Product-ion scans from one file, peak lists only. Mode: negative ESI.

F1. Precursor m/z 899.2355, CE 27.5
	151.004(67)
	178.999(34)
	243.029(58)
	255.030(150)
	271.024(311)
	300.027(740)
	301.034(201)
	609.145(999)
	610.149(134)

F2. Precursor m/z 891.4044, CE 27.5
	79.957(38)
	96.960(999)

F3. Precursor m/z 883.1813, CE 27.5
	79.957(39)
	96.960(999)

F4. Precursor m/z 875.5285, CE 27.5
	78.959(519)
	96.970(65)
	152.996(999)
	171.006(39)
	433.235(366)
	434.239(33)

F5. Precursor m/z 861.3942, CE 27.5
	79.957(39)
	96.960(999)

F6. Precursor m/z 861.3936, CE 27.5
	79.957(37)
	96.960(999)

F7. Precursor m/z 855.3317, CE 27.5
	95.952(43)
	96.960(346)
	256.996(37)
	467.159(999)
	468.162(92)

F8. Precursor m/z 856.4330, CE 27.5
	61.988(999)
	793.437(69)

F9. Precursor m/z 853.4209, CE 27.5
	60.993(177)
	88.988(999)
	763.427(120)

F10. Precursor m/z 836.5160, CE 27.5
	61.988(999)

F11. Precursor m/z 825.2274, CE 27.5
	71.014(59)
	79.957(414)
	95.952(613)
	96.960(999)
	110.976(79)
	138.971(61)
	150.971(85)
	162.032(58)
	241.002(84)
	825.226(516)

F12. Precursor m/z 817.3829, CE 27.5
	59.014(999)
	141.017(547)
	277.217(46)
	359.219(46)
	397.135(97)
	415.145(31)
	437.127(46)

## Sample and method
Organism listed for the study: Bassia scoparia
Acquired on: Q Exactive
Data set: Reference metabolome of Bassia scoparia, several tissues, redundant spectra removed
